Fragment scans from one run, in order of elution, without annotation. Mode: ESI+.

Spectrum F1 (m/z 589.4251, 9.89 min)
peaks = [(89.0574, 1.5), (133.0835, 1.8), (149.0576, 21.0), (150.0646, 1.3), (586.3552, 1.3), (586.4751, 1.2), (586.6047, 1.1), (587.4060, 0.9), (589.4288, 100.0)]

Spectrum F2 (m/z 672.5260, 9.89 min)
peaks = [(89.0597, 18.6), (133.0840, 32.3), (165.0852, 10.0), (221.1358, 8.6), (227.2366, 8.2), (367.2657, 8.0), (503.3532, 11.9), (605.3799, 12.8), (655.4890, 7.6), (656.5115, 9.7), (669.3795, 18.8), (670.4332, 7.5), (670.4991, 7.4), (672.5264, 100.0)]

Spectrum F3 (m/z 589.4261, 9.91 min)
peaks = [(85.0992, 0.9), (89.0580, 0.8), (105.0338, 0.8), (133.0852, 1.2), (149.0585, 10.4), (150.0613, 0.9), (177.0871, 0.6), (199.1237, 0.7), (311.2525, 0.6), (586.3590, 0.9), (586.4088, 0.8), (586.4775, 1.8), (587.3594, 0.6), (589.4282, 100.0)]

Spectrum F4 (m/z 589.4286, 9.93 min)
peaks = [(89.0572, 2.2), (149.0575, 15.9), (275.1271, 2.1), (279.2289, 2.1), (304.2576, 3.3), (305.2664, 5.3), (497.2805, 3.3), (525.3069, 2.2), (572.3878, 1.8), (586.3705, 1.8), (586.3876, 2.5), (586.4517, 2.4), (587.3942, 2.7), (589.4249, 100.0)]

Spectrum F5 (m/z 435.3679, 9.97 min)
peaks = [(85.0994, 48.3), (87.0412, 57.3), (99.1139, 33.3), (113.1298, 29.6), (127.1456, 29.3), (133.0842, 53.6), (151.0975, 30.4), (169.1928, 48.9), (191.1277, 38.3), (227.2358, 100.0), (285.2771, 54.5), (433.2128, 49.7), (433.2668, 52.0), (435.3676, 67.9)]

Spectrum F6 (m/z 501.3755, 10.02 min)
peaks = [(89.0595, 0.6), (144.0633, 0.7), (149.0589, 10.8), (150.0603, 0.6), (481.3991, 0.8), (482.3843, 1.5), (483.3892, 0.8), (498.3905, 0.6), (499.3621, 0.6), (501.3760, 100.0)]

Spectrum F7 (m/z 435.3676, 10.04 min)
peaks = [(85.0955, 10.5), (87.0393, 4.8), (89.0583, 45.3), (133.0860, 25.4), (177.1111, 13.6), (195.1199, 6.9), (197.2258, 10.4), (221.1344, 7.6), (239.1489, 27.6), (329.3031, 6.9), (336.3294, 5.1), (397.3269, 5.4), (433.2929, 6.3), (435.3689, 100.0)]

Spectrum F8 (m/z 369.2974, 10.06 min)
peaks = [(114.9444, 0.6), (133.0520, 0.6), (135.0694, 0.9), (135.1183, 1.6), (150.0591, 0.6), (161.1325, 0.7), (189.1269, 2.8), (195.0752, 0.7), (263.0851, 0.7), (295.2655, 0.7), (311.2003, 11.1), (312.1991, 2.2), (367.2600, 12.4), (369.2972, 100.0)]

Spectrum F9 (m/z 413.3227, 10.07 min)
peaks = [(91.0527, 1.7), (117.0681, 3.2), (119.0864, 1.5), (133.0983, 2.8), (189.1252, 4.5), (197.0855, 2.1), (209.0809, 5.6), (217.1210, 16.3), (293.1877, 2.8), (353.2443, 1.7), (363.2315, 1.9), (379.2309, 1.8), (381.2466, 3.3), (413.3225, 100.0)]

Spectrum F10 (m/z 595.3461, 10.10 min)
peaks = [(177.0884, 3.5), (233.1689, 1.7), (253.1197, 2.1), (282.2782, 3.9), (443.2993, 4.3), (443.3380, 2.6), (565.2912, 1.8), (567.3115, 1.8), (592.3369, 2.0), (592.3985, 2.0), (593.3276, 30.3), (593.3647, 16.6), (593.4044, 7.3), (595.3429, 100.0)]

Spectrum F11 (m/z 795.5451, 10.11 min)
peaks = [(177.0870, 100.0), (178.0883, 14.1), (193.1220, 6.4), (207.0978, 73.3), (253.1368, 30.9), (254.1431, 5.2), (283.1512, 71.6), (284.1562, 9.0), (329.1896, 39.2), (330.1945, 10.1), (359.2049, 38.3), (377.2220, 5.3), (792.5801, 5.4), (793.5420, 5.6)]

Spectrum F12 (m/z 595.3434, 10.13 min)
peaks = [(83.0876, 1.9), (87.0424, 4.6), (89.0533, 1.8), (133.0844, 2.4), (177.0852, 1.8), (204.1523, 3.0), (253.1422, 2.0), (282.2716, 3.6), (443.3031, 4.4), (455.2657, 1.9), (592.4106, 3.2), (592.4644, 2.2), (593.3305, 28.9), (595.3442, 100.0)]

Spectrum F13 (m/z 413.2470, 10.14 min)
peaks = [(131.0825, 4.2), (133.0638, 7.6), (159.0794, 11.0), (265.1581, 100.0), (266.1610, 16.6), (413.2489, 12.6)]

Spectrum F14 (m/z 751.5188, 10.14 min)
peaks = [(177.0868, 100.0), (178.0903, 12.8), (207.0982, 83.1), (208.0986, 14.4), (223.1287, 12.7), (253.1381, 37.8), (283.1504, 60.6), (284.1537, 9.5), (329.1914, 69.2), (330.2033, 11.7), (359.2040, 31.3), (360.2054, 9.7), (748.4244, 12.5), (751.5177, 11.5)]

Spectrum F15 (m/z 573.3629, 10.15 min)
peaks = [(175.1065, 42.3), (179.0692, 40.6), (203.1069, 87.8), (207.0999, 45.9), (231.1024, 40.6), (277.1410, 74.3), (379.2140, 39.2), (397.1840, 41.0), (425.2451, 41.9), (499.2968, 84.2), (525.3054, 51.8), (527.3162, 100.0), (571.3683, 39.6), (571.4179, 94.1)]

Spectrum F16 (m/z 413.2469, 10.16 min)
peaks = [(133.0627, 7.8), (159.0781, 9.7), (265.1578, 100.0), (266.1618, 16.9), (413.2473, 11.6)]

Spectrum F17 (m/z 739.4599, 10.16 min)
peaks = [(149.0531, 2.8), (150.0621, 2.8), (177.0899, 3.7), (207.0962, 2.4), (315.1748, 1.9), (329.1856, 2.2), (413.1635, 1.8), (595.3079, 1.9), (617.4147, 2.5), (735.5142, 5.8), (736.5236, 11.5), (737.4585, 1.9), (737.5383, 1.8), (739.4620, 100.0)]

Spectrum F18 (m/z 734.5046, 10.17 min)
peaks = [(89.0570, 19.7), (105.0335, 14.0), (115.0692, 6.2), (133.0874, 10.4), (149.0583, 77.3), (150.0610, 8.9), (193.0902, 5.9), (207.0933, 9.3), (284.1471, 5.9), (731.3982, 6.8), (731.4919, 10.7), (732.4487, 8.1), (732.4799, 12.3), (734.5091, 100.0)]

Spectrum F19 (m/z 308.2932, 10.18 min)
peaks = [(95.0812, 11.0), (97.0600, 12.9), (119.0812, 12.9), (125.0947, 10.4), (128.1037, 8.2), (135.1137, 21.9), (137.1410, 11.0), (161.1331, 18.4), (190.1388, 8.2), (193.1922, 10.1), (247.2436, 8.8), (273.2542, 37.0), (291.2675, 41.7), (308.2945, 100.0)]

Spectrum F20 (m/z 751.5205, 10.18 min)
peaks = [(177.0874, 100.0), (207.0967, 72.6), (208.0984, 8.8), (253.1410, 33.8), (283.1507, 65.1), (284.1527, 12.2), (329.1924, 88.8), (330.1929, 18.2), (359.2003, 24.2), (521.2877, 8.4), (748.4221, 26.4), (748.5125, 8.8), (749.4835, 9.7), (751.5149, 10.8)]

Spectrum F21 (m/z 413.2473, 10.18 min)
peaks = [(117.0687, 4.4), (131.0446, 4.8), (133.0616, 8.5), (145.1017, 5.7), (149.0585, 7.6), (159.0783, 15.4), (236.1220, 4.2), (265.1577, 100.0), (266.1595, 17.1), (413.2432, 9.5)]

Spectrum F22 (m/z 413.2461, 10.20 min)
peaks = [(117.0688, 4.5), (131.0846, 4.8), (133.0635, 13.5), (149.0602, 11.2), (159.0778, 10.9), (265.1577, 100.0), (266.1628, 15.1), (411.3040, 4.2)]

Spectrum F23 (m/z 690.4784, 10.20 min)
peaks = [(89.0569, 8.2), (105.0308, 9.8), (149.0582, 60.1), (177.0849, 5.2), (207.1351, 4.2), (271.1505, 4.3), (412.0544, 4.1), (423.1659, 3.8), (503.3422, 3.9), (687.4506, 8.8), (687.5435, 3.6), (688.4161, 5.6), (688.4792, 6.2), (690.4803, 100.0)]

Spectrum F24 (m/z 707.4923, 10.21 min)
peaks = [(177.0866, 94.6), (178.0887, 8.0), (207.0984, 67.3), (208.1001, 8.2), (223.1291, 8.6), (253.1391, 53.6), (283.1511, 100.0), (284.1558, 11.1), (329.1929, 95.0), (330.1969, 12.8), (359.2025, 56.6), (360.2007, 9.5), (377.2155, 10.8), (705.5020, 6.1)]

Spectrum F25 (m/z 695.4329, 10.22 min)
peaks = [(105.0334, 2.6), (149.0563, 3.0), (157.1208, 2.6), (177.0923, 6.6), (283.1506, 2.6), (476.2657, 2.5), (573.3940, 4.5), (691.4901, 8.0), (692.4149, 3.0), (692.4977, 34.0), (693.3845, 5.9), (693.4637, 6.1), (693.5015, 10.2), (695.4322, 100.0)]

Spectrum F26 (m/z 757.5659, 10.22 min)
peaks = [(85.0992, 78.8), (89.0577, 50.5), (99.1145, 28.6), (117.0875, 22.7), (133.0850, 35.5), (177.1096, 48.3), (227.2314, 61.2), (285.2791, 100.0), (286.2838, 33.0), (415.2532, 48.3), (455.2831, 46.1), (473.2950, 73.6), (513.3201, 48.7), (757.5706, 25.6)]

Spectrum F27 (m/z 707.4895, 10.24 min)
peaks = [(177.0876, 100.0), (178.0912, 6.5), (193.1208, 7.0), (207.0969, 68.9), (208.0998, 6.3), (223.1231, 8.3), (253.1420, 18.5), (283.1504, 43.8), (284.1486, 5.6), (329.1930, 43.7), (330.1927, 6.8), (359.2020, 19.0), (643.4351, 5.9), (707.4885, 7.6)]

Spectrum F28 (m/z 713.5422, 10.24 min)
peaks = [(85.0999, 25.6), (89.0572, 31.4), (99.1142, 21.4), (117.0884, 16.4), (133.0842, 56.7), (177.1117, 34.7), (227.2341, 65.4), (285.2784, 100.0), (286.2817, 17.4), (371.2273, 28.1), (411.2591, 24.9), (429.2669, 27.4), (469.2971, 22.4), (713.5364, 23.6)]

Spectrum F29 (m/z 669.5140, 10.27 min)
peaks = [(85.1014, 35.7), (89.0577, 35.7), (99.1144, 14.9), (133.0841, 59.1), (169.1927, 46.8), (177.1138, 25.4), (227.2353, 74.0), (285.2788, 100.0), (327.2004, 54.5), (367.2329, 15.1), (385.2416, 27.4), (425.2715, 22.8), (483.3203, 17.3), (669.5134, 33.0)]

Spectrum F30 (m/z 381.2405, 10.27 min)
peaks = [(91.0476, 1.4), (171.1118, 1.6), (237.0813, 1.2), (292.1402, 2.5), (309.1489, 2.8), (325.1786, 27.3), (326.1808, 8.1), (338.1861, 1.6), (348.7464, 1.4), (351.1901, 2.1), (365.3344, 1.9), (379.3053, 2.4), (381.2405, 100.0)]

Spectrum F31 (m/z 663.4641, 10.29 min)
peaks = [(177.0861, 100.0), (178.0878, 11.4), (207.0975, 85.8), (208.0980, 8.0), (223.1291, 10.3), (253.1387, 31.9), (283.1500, 73.6), (329.1919, 57.9), (359.2019, 27.2), (360.2081, 7.5), (377.2108, 9.8), (415.2285, 11.3), (631.4429, 7.1), (661.4614, 8.9)]

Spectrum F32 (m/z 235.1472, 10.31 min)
peaks = [(91.0523, 19.0), (131.0838, 100.0), (132.0896, 8.5), (235.1481, 21.1)]

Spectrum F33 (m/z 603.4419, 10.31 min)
peaks = [(105.0313, 2.1), (149.0583, 44.8), (150.0621, 5.2), (177.0879, 2.0), (603.4438, 100.0)]

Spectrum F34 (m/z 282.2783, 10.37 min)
peaks = [(81.0697, 9.6), (111.0848, 4.6), (123.1119, 7.8), (133.0643, 9.2), (134.0688, 4.3), (149.1304, 5.0), (163.0673, 4.6), (177.0901, 4.6), (199.1329, 5.7), (205.0421, 4.8), (209.1535, 6.0), (247.2431, 4.8), (265.2587, 12.4), (282.2777, 100.0)]

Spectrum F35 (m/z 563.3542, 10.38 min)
peaks = [(85.1012, 3.9), (89.0582, 3.3), (99.1152, 3.1), (133.0560, 2.4), (149.0566, 3.3), (283.2632, 2.6), (367.2594, 2.7), (427.2668, 5.0), (427.3024, 3.4), (560.4197, 11.2), (561.3267, 4.0), (561.3717, 5.3), (561.4241, 4.6), (563.3557, 100.0)]

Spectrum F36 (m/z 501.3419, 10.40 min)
peaks = [(149.0939, 39.3), (177.0885, 74.9), (179.1067, 23.2), (195.0997, 32.8), (205.0856, 43.8), (223.0951, 69.1), (269.1007, 34.5), (279.1556, 45.0), (297.1331, 37.3), (325.2003, 32.4), (353.2325, 30.2), (399.2711, 40.0), (425.2546, 23.5), (427.2696, 100.0)]

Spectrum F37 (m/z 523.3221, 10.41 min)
peaks = [(117.0692, 2.5), (119.0823, 1.5), (131.0483, 1.6), (155.0853, 1.4), (177.1132, 1.6), (233.1301, 1.6), (283.2608, 1.4), (301.0764, 1.4), (346.9911, 1.4), (467.2673, 3.4), (468.2672, 1.4), (520.3377, 5.9), (521.3074, 24.3), (523.3226, 100.0)]

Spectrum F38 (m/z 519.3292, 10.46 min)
peaks = [(89.0582, 3.6), (119.0840, 3.6), (133.0654, 4.2), (133.0839, 3.9), (177.0885, 4.8), (177.1116, 3.4), (179.0672, 3.4), (227.2406, 2.9), (283.2624, 11.1), (284.2654, 3.3), (427.2691, 7.1), (516.3950, 45.6), (517.3995, 19.6), (519.3291, 100.0)]

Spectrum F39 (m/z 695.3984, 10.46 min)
peaks = [(227.1990, 2.4), (545.3663, 3.0), (691.4948, 3.7), (692.4960, 5.6), (693.3831, 51.5), (693.4568, 4.2), (695.3974, 100.0)]

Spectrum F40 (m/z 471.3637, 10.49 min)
peaks = [(89.0579, 1.3), (127.1477, 0.8), (133.0810, 1.9), (149.0565, 5.5), (177.1110, 1.2), (199.1247, 0.6), (227.2426, 0.8), (339.2941, 0.6), (397.2322, 0.5), (437.3487, 0.6), (451.3837, 0.6), (456.5383, 0.5), (469.3668, 1.3), (471.3650, 100.0)]

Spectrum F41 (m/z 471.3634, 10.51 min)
peaks = [(85.1006, 1.3), (89.0553, 0.9), (117.0678, 1.0), (149.0586, 17.4), (150.0594, 1.2), (177.1096, 1.0), (205.0278, 0.9), (215.1129, 1.0), (217.0988, 1.5), (299.1511, 0.9), (453.3222, 2.0), (469.2918, 1.0), (469.3716, 1.6), (471.3640, 100.0)]

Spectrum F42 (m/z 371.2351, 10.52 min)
peaks = [(91.0515, 17.0), (117.0680, 73.7), (118.0725, 15.2), (119.0842, 100.0), (120.0864, 13.4), (145.1010, 30.7), (146.1066, 14.0), (223.1458, 11.0), (285.0044, 11.3), (299.0486, 13.7), (313.2267, 11.9), (369.2195, 13.1), (369.2735, 21.2), (369.3211, 11.3)]

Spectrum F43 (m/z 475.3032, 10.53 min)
peaks = [(147.0512, 1.2), (147.1215, 1.1), (177.1169, 2.1), (221.1423, 1.2), (283.2605, 1.2), (335.2868, 1.7), (406.2413, 1.2), (457.3297, 1.1), (472.3699, 5.3), (472.5744, 1.1), (473.2715, 1.0), (473.3175, 1.7), (473.3719, 4.5), (475.3010, 100.0)]

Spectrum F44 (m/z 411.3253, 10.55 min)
peaks = [(98.9823, 13.5), (158.0726, 2.8), (173.0944, 49.6), (175.1115, 15.4), (191.1057, 47.9), (192.1040, 4.8), (211.1101, 6.9), (213.1249, 6.5), (239.1407, 2.8), (291.2670, 6.2), (351.2666, 6.4), (393.3152, 18.0), (394.3192, 3.5), (411.3264, 100.0)]

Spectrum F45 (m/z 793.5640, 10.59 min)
peaks = [(149.0576, 1.6), (173.0946, 1.1), (177.0826, 1.7), (283.1461, 1.3), (351.2650, 1.3), (407.1959, 2.5), (408.2080, 1.9), (411.3271, 1.4), (789.5392, 2.1), (789.6060, 1.2), (790.5322, 1.9), (790.6163, 2.8), (791.5391, 1.4), (793.5649, 100.0)]

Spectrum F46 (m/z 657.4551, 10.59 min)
peaks = [(81.0697, 2.2), (87.0419, 3.7), (117.0889, 6.8), (149.0582, 8.8), (150.0613, 2.1), (169.0607, 2.1), (177.0877, 2.8), (213.1638, 3.2), (256.1380, 2.4), (274.1406, 2.5), (375.2002, 2.5), (525.2950, 2.4), (655.4608, 2.7), (657.4535, 100.0)]

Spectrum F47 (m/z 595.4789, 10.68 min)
peaks = [(85.0991, 22.4), (89.0571, 32.9), (117.0907, 39.0), (133.0867, 31.1), (169.1915, 21.4), (171.1329, 23.6), (177.1125, 31.1), (227.2341, 69.8), (285.2793, 100.0), (293.1941, 21.8), (369.2464, 24.5), (413.3765, 21.8), (592.3809, 37.2), (593.4068, 48.3)]

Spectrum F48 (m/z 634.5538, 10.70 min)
peaks = [(98.9827, 100.0), (211.1071, 28.9), (239.1394, 11.3), (284.2953, 11.4), (351.2658, 84.0), (352.2701, 14.0), (631.4766, 6.5)]

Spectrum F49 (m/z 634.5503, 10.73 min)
peaks = [(98.9823, 100.0), (175.0677, 4.9), (207.0935, 4.8), (211.1085, 14.7), (239.1407, 11.7), (259.1124, 4.4), (284.2878, 8.1), (285.2970, 4.5), (351.2622, 55.7), (352.2607, 8.0), (355.2975, 4.0), (631.4714, 19.1), (632.3508, 4.2), (632.4433, 6.5)]

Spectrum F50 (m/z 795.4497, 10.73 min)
peaks = [(207.0951, 5.6), (284.2975, 6.1), (739.3896, 4.5), (791.5568, 5.4), (792.5482, 5.2), (793.4357, 35.9), (793.5665, 100.0), (795.4493, 73.2)]

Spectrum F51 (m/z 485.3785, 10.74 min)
peaks = [(89.0590, 1.0), (117.0708, 0.9), (133.0628, 2.4), (133.0815, 1.1), (149.0611, 0.9), (177.0896, 9.0), (178.0925, 2.2), (189.1062, 0.8), (341.1837, 0.7), (447.3235, 0.8), (483.2222, 0.9), (483.2767, 0.9), (483.3640, 5.9), (485.3792, 100.0)]

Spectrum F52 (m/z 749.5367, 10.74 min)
peaks = [(89.0582, 1.5), (98.9957, 1.1), (120.9581, 1.2), (177.0898, 4.7), (178.0957, 2.1), (383.3534, 2.4), (385.2380, 2.9), (456.3288, 1.3), (609.3220, 1.6), (745.5836, 1.4), (746.4958, 1.5), (747.5231, 19.0), (747.5848, 2.6), (749.5383, 100.0)]

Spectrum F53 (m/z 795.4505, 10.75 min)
peaks = [(90.0652, 2.9), (177.0890, 5.2), (283.1458, 5.2), (284.2919, 4.6), (437.2743, 3.2), (693.3470, 4.7), (766.4075, 3.6), (767.4240, 6.0), (791.5170, 4.4), (791.5403, 4.4), (792.5546, 6.5), (793.4358, 51.2), (793.5641, 50.0), (795.4501, 100.0)]

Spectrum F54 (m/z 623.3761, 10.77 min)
peaks = [(145.1012, 5.3), (233.1319, 4.8), (237.1441, 4.6), (274.1139, 4.4), (367.2653, 6.2), (429.3629, 4.8), (475.9710, 5.1), (565.3101, 4.7), (620.4129, 7.7), (620.4503, 10.9), (621.3621, 69.3), (621.4097, 29.2), (621.4627, 5.7), (623.3767, 100.0)]

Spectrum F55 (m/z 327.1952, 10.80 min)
peaks = [(91.0511, 3.7), (96.0907, 3.6), (102.0919, 3.7), (105.0315, 8.0), (117.0676, 4.6), (137.0204, 39.8), (147.0818, 4.2), (213.0458, 4.9), (215.0687, 23.6), (284.2824, 6.4), (290.2893, 3.7), (310.3066, 4.4), (325.2140, 3.7), (327.1954, 100.0)]

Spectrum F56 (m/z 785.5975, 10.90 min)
peaks = [(85.0992, 34.8), (89.0561, 16.3), (117.0896, 22.4), (133.0835, 42.7), (169.1954, 18.1), (177.1126, 20.2), (227.2367, 62.9), (285.2776, 100.0), (327.1948, 18.8), (343.3195, 24.8), (367.2330, 20.8), (425.2684, 22.4), (483.3198, 17.6), (785.6040, 22.4)]

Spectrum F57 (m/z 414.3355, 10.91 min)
peaks = [(99.0789, 27.4), (144.0804, 10.1), (159.1175, 11.4), (204.1737, 7.5), (209.1866, 15.7), (284.2361, 100.0), (285.2376, 18.0), (293.2782, 11.8), (302.2477, 70.8), (303.2471, 10.5), (384.3273, 13.1), (395.3688, 24.0), (412.3096, 25.8), (414.3362, 69.5)]

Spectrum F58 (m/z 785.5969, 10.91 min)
peaks = [(85.0987, 18.7), (89.0573, 10.8), (113.1328, 11.8), (117.0892, 20.1), (133.0836, 12.5), (169.1913, 16.6), (227.2345, 55.1), (228.2403, 13.6), (285.2776, 100.0), (343.3211, 18.8), (367.2294, 12.7), (385.2414, 15.1), (443.2806, 12.8), (783.5225, 11.4)]

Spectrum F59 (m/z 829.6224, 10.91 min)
peaks = [(85.0997, 22.3), (89.0563, 17.2), (113.1299, 20.8), (128.1575, 18.2), (133.0823, 47.8), (177.1101, 17.5), (221.1266, 19.7), (227.2337, 35.8), (285.1158, 19.7), (285.2751, 100.0), (286.2838, 24.8), (343.3191, 33.6), (371.2293, 31.4), (527.3558, 19.0)]

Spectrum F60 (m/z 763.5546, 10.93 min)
peaks = [(85.0995, 2.5), (117.0904, 2.3), (130.0724, 2.9), (177.0887, 2.1), (207.0999, 1.9), (314.1157, 1.6), (409.1079, 1.6), (628.3743, 1.8), (629.3962, 2.0), (699.4579, 2.1), (759.6042, 6.3), (760.5968, 4.6), (761.5365, 1.6), (763.5535, 100.0)]

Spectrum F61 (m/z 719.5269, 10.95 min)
peaks = [(145.1234, 1.8), (257.1173, 1.4), (259.2292, 1.6), (283.1489, 2.4), (359.1856, 1.9), (387.1997, 1.5), (391.2154, 1.3), (551.2825, 1.7), (627.3698, 2.6), (655.4003, 2.8), (656.4072, 1.3), (716.4785, 1.8), (716.6023, 2.4), (719.5280, 100.0)]

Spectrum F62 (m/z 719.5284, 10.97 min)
peaks = [(145.1211, 13.5), (175.1297, 2.3), (207.0970, 2.9), (285.1133, 2.5), (359.1868, 2.5), (525.2678, 2.8), (625.3629, 3.2), (627.3823, 3.5), (628.3808, 2.4), (655.3958, 2.3), (667.3712, 2.7), (716.5601, 2.6), (717.4569, 2.3), (719.5278, 100.0)]

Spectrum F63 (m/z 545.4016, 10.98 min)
peaks = [(177.0871, 100.0), (178.0893, 9.0), (207.0974, 51.6), (253.1403, 16.0), (283.1510, 63.1), (284.1586, 6.7), (329.1939, 17.1), (359.2025, 14.5), (409.2522, 9.9), (437.3226, 15.6), (438.3228, 7.5), (513.3760, 29.6), (531.3911, 7.9), (543.4252, 32.8)]

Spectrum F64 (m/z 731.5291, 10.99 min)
peaks = [(157.0978, 1.2), (171.1316, 1.3), (177.0887, 1.3), (197.0904, 1.5), (253.1441, 1.4), (287.1548, 1.2), (711.5416, 2.2), (727.5878, 1.7), (728.4908, 2.5), (728.5808, 4.9), (729.5141, 1.6), (729.5727, 2.2), (729.6234, 1.6), (731.5289, 100.0)]

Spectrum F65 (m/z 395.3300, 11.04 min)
peaks = [(83.0824, 19.0), (119.0834, 9.5), (125.1289, 19.3), (145.0995, 28.4), (199.1500, 13.4), (209.1257, 7.8), (225.1614, 7.7), (239.1810, 8.8), (249.1600, 12.3), (271.2020, 9.4), (311.2297, 11.3), (377.3194, 20.4), (378.3249, 9.7), (395.3315, 100.0)]

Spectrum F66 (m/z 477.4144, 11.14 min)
peaks = [(85.0999, 49.3), (99.1144, 25.6), (101.0937, 8.4), (113.1308, 24.2), (117.0893, 51.2), (127.1459, 14.5), (169.1935, 49.3), (175.1308, 15.5), (227.2356, 100.0), (228.2414, 14.3), (233.1752, 10.4), (285.2774, 91.1), (286.2803, 13.2), (477.4151, 95.2)]

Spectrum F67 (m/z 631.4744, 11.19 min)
peaks = [(207.0304, 16.8), (223.0628, 31.1), (225.0419, 42.3), (285.0083, 22.7), (297.0814, 14.0), (299.0604, 30.5), (300.0586, 16.5), (355.0697, 44.7), (356.0691, 19.2), (371.1005, 53.6), (372.0998, 17.7), (373.0976, 15.9), (445.1184, 13.8), (631.4769, 100.0)]

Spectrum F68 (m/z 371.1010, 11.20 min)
peaks = [(266.9959, 26.0), (268.9809, 12.6), (280.3006, 28.5), (281.0504, 10.7), (281.3077, 10.1), (283.0320, 9.1), (285.0082, 46.5), (286.0131, 14.3), (299.0592, 12.7), (355.0690, 100.0), (356.0694, 35.3), (357.0645, 13.3), (369.3494, 11.1), (369.4227, 10.6)]

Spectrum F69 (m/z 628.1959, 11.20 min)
peaks = [(207.0291, 13.5), (223.0620, 45.0), (225.0438, 38.2), (266.9987, 23.7), (285.0087, 47.5), (297.0801, 20.7), (299.0618, 49.5), (355.0702, 42.3), (356.0676, 29.7), (359.0276, 15.2), (371.1003, 100.0), (372.1016, 31.1), (373.0982, 26.2), (445.1194, 27.2)]

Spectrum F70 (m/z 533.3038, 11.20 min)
peaks = [(119.0836, 56.0), (120.0855, 5.5), (129.0684, 14.4), (133.0629, 16.4), (157.0992, 55.8), (158.1014, 6.0), (261.1619, 7.1), (263.1783, 100.0), (264.1818, 21.2), (411.2675, 59.5), (412.2695, 13.0)]

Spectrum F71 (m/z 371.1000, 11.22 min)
peaks = [(143.0853, 17.1), (266.9993, 44.3), (280.3003, 100.0), (285.0089, 92.1), (286.0089, 37.5), (299.0579, 22.8), (315.1958, 19.6), (336.3304, 28.8), (355.0713, 97.3), (356.0609, 31.2), (357.0655, 39.9), (369.2701, 19.8), (369.3486, 57.3), (369.4286, 43.5)]

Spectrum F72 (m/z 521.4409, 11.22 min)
peaks = [(85.0994, 51.4), (89.0573, 21.1), (99.1169, 21.6), (113.1313, 37.8), (117.0683, 85.4), (117.0895, 36.8), (133.0842, 55.1), (197.2268, 75.9), (255.2664, 100.0), (256.2715, 21.9), (299.0591, 19.2), (313.3134, 56.2), (519.3601, 25.7), (521.4398, 75.7)]

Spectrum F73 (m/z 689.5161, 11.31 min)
peaks = [(89.0585, 3.8), (117.0882, 4.2), (133.0616, 2.1), (157.1026, 2.3), (221.1379, 2.1), (261.1726, 2.5), (263.1767, 2.1), (607.2709, 1.9), (671.5305, 2.0), (686.3994, 2.8), (686.4529, 3.0), (687.4442, 2.8), (687.5071, 7.3), (689.5187, 100.0)]

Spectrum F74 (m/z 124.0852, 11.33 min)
peaks = [(83.0599, 4.3), (84.0514, 6.4), (115.9549, 5.9), (124.0861, 100.0)]

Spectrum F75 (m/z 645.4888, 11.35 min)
peaks = [(89.0579, 7.8), (133.0854, 4.4), (145.0967, 9.5), (175.0932, 5.2), (177.1140, 4.3), (207.0970, 4.4), (219.1752, 4.4), (303.1296, 4.6), (487.2965, 4.6), (553.3390, 7.2), (642.4135, 5.6), (643.4283, 10.3), (643.4754, 9.5), (645.4877, 100.0)]

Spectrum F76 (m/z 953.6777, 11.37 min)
peaks = [(89.0557, 2.0), (264.2293, 1.5), (387.2406, 1.6), (411.3375, 4.2), (500.2720, 1.5), (725.8564, 1.4), (949.6300, 1.5), (949.7238, 12.2), (950.5349, 1.7), (950.6870, 1.8), (950.7407, 3.3), (951.6425, 2.7), (951.7267, 2.5), (953.6718, 100.0)]

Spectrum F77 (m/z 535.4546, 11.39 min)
peaks = [(85.0988, 39.0), (99.0833, 16.1), (99.1140, 20.4), (101.0910, 25.4), (117.0898, 37.8), (169.1933, 20.2), (227.2379, 62.3), (282.2774, 28.0), (285.2769, 100.0), (343.3179, 34.0), (532.3727, 44.9), (532.8650, 14.7), (533.3641, 49.4), (535.4572, 76.0)]

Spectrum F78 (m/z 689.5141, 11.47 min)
peaks = [(89.0602, 1.4), (152.1090, 1.3), (177.1121, 1.2), (223.0623, 1.5), (285.0069, 1.1), (335.2160, 1.1), (342.0089, 1.1), (356.0665, 2.3), (357.0625, 1.9), (372.1044, 1.8), (686.4845, 1.9), (687.4233, 1.3), (687.5009, 5.6), (689.5158, 100.0)]

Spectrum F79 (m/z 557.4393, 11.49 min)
peaks = [(117.0898, 4.4), (131.0915, 2.1), (133.0643, 3.4), (133.0838, 6.3), (175.1330, 2.5), (221.1391, 2.9), (243.1517, 2.7), (249.1644, 2.2), (499.3158, 2.2), (554.3703, 30.2), (554.8773, 15.1), (555.3736, 4.8), (555.4182, 8.6), (557.4365, 100.0)]

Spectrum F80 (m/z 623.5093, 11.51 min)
peaks = [(85.0994, 30.5), (101.0975, 16.4), (117.0910, 34.5), (127.1446, 16.4), (177.1048, 17.1), (197.2245, 30.2), (255.2686, 100.0), (312.3280, 39.6), (313.3076, 78.6), (314.3074, 17.5), (620.5049, 16.7), (620.9257, 21.1), (621.4217, 72.0), (623.5140, 35.3)]

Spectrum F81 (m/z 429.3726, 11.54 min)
peaks = [(109.0986, 42.1), (117.0670, 6.5), (121.0993, 5.7), (131.0831, 7.0), (161.1328, 9.5), (197.1315, 10.6), (233.1540, 6.3), (373.3142, 6.3), (393.3693, 7.9), (394.3738, 7.0), (411.3694, 15.9), (412.3575, 5.7), (427.3481, 8.8), (429.3737, 100.0)]

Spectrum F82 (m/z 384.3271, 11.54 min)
peaks = [(107.0847, 4.7), (131.0783, 4.7), (133.0981, 8.0), (151.0674, 4.2), (160.9921, 5.6), (206.1257, 5.4), (234.2134, 4.6), (235.2013, 4.9), (241.2048, 6.9), (264.1669, 5.1), (273.1173, 18.3), (274.0977, 4.6), (382.3374, 6.1), (384.3269, 100.0)]

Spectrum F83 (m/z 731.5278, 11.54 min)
peaks = [(177.0856, 1.5), (185.1491, 1.9), (199.1702, 2.3), (365.2481, 1.7), (367.2283, 1.6), (438.2312, 1.7), (553.2944, 1.8), (619.1432, 1.5), (727.5836, 1.6), (728.4498, 2.0), (728.5883, 4.6), (729.4348, 2.1), (729.4775, 2.3), (731.5277, 100.0)]

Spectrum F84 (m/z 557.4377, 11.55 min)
peaks = [(85.0993, 1.4), (86.1038, 1.2), (89.0586, 1.1), (103.0779, 1.0), (131.0837, 1.1), (133.0882, 0.9), (145.1251, 0.8), (177.1092, 1.1), (273.2354, 1.1), (554.3673, 2.2), (554.5751, 1.1), (555.2885, 1.1), (555.4185, 11.2), (557.4383, 100.0)]

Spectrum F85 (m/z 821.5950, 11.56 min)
peaks = [(156.0986, 5.0), (159.1180, 5.6), (190.7961, 4.4), (221.0977, 4.7), (260.1390, 5.2), (291.1384, 6.9), (312.3285, 4.2), (365.2447, 4.7), (413.2595, 6.6), (430.2772, 4.2), (818.4947, 6.2), (818.6439, 6.9), (819.5782, 7.1), (821.5931, 100.0)]

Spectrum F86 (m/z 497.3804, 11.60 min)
peaks = [(89.0579, 1.7), (115.0568, 1.7), (117.0759, 1.4), (142.1705, 1.4), (163.0910, 1.5), (221.1348, 1.9), (298.2644, 1.4), (313.1121, 1.3), (337.3264, 1.3), (367.2360, 1.6), (371.2185, 1.4), (461.3466, 3.0), (495.3499, 2.0), (497.3806, 100.0)]

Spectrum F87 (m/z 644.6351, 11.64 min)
peaks = [(307.2990, 100.0), (308.3017, 23.8)]

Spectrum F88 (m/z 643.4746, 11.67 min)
peaks = [(89.0574, 2.7), (117.0882, 1.7), (217.1220, 1.5), (237.2253, 1.5), (307.2989, 15.0), (308.3023, 1.7), (312.3269, 10.0), (640.3875, 1.5), (640.5303, 4.7), (641.4261, 1.6), (641.4911, 2.3), (641.5305, 2.9), (641.9378, 3.2), (643.4755, 100.0)]

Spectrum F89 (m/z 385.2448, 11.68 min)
peaks = [(102.0106, 2.5), (118.9711, 1.3), (160.9930, 16.6), (273.1188, 31.8), (274.1223, 3.7), (275.1144, 2.2), (385.2444, 100.0)]

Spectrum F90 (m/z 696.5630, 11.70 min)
peaks = [(160.9932, 9.3), (273.1180, 13.4), (385.2437, 100.0), (386.2471, 20.4), (387.2417, 6.7)]

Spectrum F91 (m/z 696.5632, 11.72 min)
peaks = [(160.9931, 9.8), (273.1175, 16.2), (385.2446, 100.0), (386.2462, 21.4), (387.2386, 5.0)]

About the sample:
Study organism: Sediment community
MS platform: maXis
Extract: ethyl acetate
Method: maXis
Material: sediment extract
Title: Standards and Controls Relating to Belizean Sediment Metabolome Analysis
